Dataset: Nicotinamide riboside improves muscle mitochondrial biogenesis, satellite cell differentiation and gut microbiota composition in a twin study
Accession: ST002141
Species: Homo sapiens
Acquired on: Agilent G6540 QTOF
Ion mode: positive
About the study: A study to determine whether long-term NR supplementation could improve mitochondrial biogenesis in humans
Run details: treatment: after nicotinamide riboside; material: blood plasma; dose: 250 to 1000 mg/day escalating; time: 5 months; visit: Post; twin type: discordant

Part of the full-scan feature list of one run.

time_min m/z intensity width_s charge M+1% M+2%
2.05 983.608 5.3e2 5 1 51 -
2.05 170.127 4.7e2 15 - - -
2.06 239.147 5.8e2 5 - - -
2.06 440.380 4.8e2 32 - - -
2.06 148.110 3.9e2 6 - - -
2.07 308.295 1.6e3 106 - - -
2.07 142.097 5.4e2 26 - - -
2.07 385.350 5.2e2 20 - - -
2.07 223.217 4.4e2 7 - - -
2.07 133.075 3.8e2 5 - - -
2.08 134.117 1.4e3 3 - - -
2.08 395.354 9.9e2 18 - - -
2.08 262.252 6.4e2 12 - - -
2.08 422.348 4.8e2 16 - - -
2.08 601.471 4.6e2 15 - - -
2.08 178.159 4.2e2 7 - - -
2.08 230.174 3.8e2 6 - - -
2.09 248.092 2.1e3 5 - - -
2.09 378.177 1.3e3 4 - - -
2.09 159.150 1.2e3 6 - - -
2.09 301.137 8.1e2 5 - - -
2.09 351.329 7.8e2 13 - - -
2.09 180.101 7.5e2 5 - - -
2.09 195.148 5.3e2 4 - - -
2.09 140.071 5.2e2 4 - - -
2.09 112.049 5.0e2 5 - - -
2.09 675.679 4.6e2 4 - - -
2.09 197.128 4.2e2 7 - - -
2.09 279.159 3.8e2 9 - - -
2.09 268.132 3.8e2 6 - - -
2.10 125.107 2.1e3 109 - - -
2.10 247.108 1.0e3 7 - - -
2.10 147.076 8.2e2 6 - - -
2.10 285.297 8.0e2 8 - - -
2.10 266.223 7.7e2 21 - - -
2.10 129.065 6.8e2 4 - - -
2.10 296.161 6.5e2 4 - - -
2.10 518.265 6.0e2 3 - - -
2.10 136.075 5.9e2 3 - - -
2.10 679.506 5.5e2 6 - - -
2.11 248.094 1.9e3 5 - - -
2.11 665.461 4.5e2 14 - - -
2.11 243.203 4.3e2 5 - - -
2.12 126.066 1.4e3 3 - - -
2.12 203.064 6.4e2 6 - - -
2.12 242.223 4.9e2 13 - - -
2.12 364.305 4.7e2 9 - - -
2.12 251.156 4.6e2 19 - - -
2.12 126.109 4.0e2 7 - - -
2.13 227.173 1.1e3 7 - - -
2.13 656.312 6.4e2 5 - - -
2.13 544.337 3.9e2 10 - - -
2.14 924.017 8.4e2 14 - - -
2.14 242.220 7.1e2 10 - - -
2.14 199.129 6.7e2 20 - - -
2.14 468.309 6.3e2 4 - - -
2.14 229.199 6.1e2 12 - - -
2.14 708.499 5.0e2 23 - - -
2.14 657.317 4.7e2 3 - - -
2.14 679.514 4.3e2 10 - - -
2.14 237.234 4.2e2 9 - - -
2.15 496.420 2.3e3 100 - - -
2.15 298.115 2.2e3 4 - - -
2.15 516.248 8.2e2 5 - - -
2.15 213.195 5.9e2 28 - - -
2.15 166.073 5.9e2 4 - - -
2.15 347.314 5.0e2 29 - - -
2.15 454.372 4.8e2 36 - - -
2.15 155.117 4.8e2 20 - - -
2.15 90.935 4.3e2 13 - - -
2.15 196.142 4.1e2 7 - - -
2.16 357.687 1.3e3 5 - - -
2.16 955.577 1.3e3 2 1 36 -
2.16 522.257 1.1e3 10 1 41 -
2.16 977.560 6.9e2 4 1 42 -
2.16 513.344 4.4e2 7 - - -
2.16 334.137 4.2e2 11 - - -
2.16 337.273 4.1e2 6 - - -
2.17 319.136 1.4e3 4 - - -
2.17 333.145 5.9e2 3 - - -
2.17 272.234 5.9e2 4 - - -
2.17 141.102 4.7e2 10 - - -
2.17 185.164 4.2e2 8 - - -
2.18 697.338 1.8e3 4 1 38 -
2.18 227.174 1.3e3 68 - - -
2.18 664.456 1.2e3 86 - - -
2.18 231.169 6.3e2 4 - - -
2.18 322.290 4.5e2 5 - - -
2.19 234.222 7.8e2 3 - - -
2.19 133.076 4.4e2 4 - - -
2.19 136.050 4.4e2 12 - - -
2.19 518.318 4.2e2 9 - - -
2.19 365.345 4.0e2 20 - - -
2.20 245.186 1.6e3 5 - - -
2.20 395.357 1.5e3 45 - - -
2.20 537.535 1.1e3 107 - - -
2.20 953.555 4.8e2 2 - - -
2.20 144.102 4.5e2 7 - - -
2.20 585.475 4.5e2 51 - - -
2.20 222.114 4.1e2 5 - - -
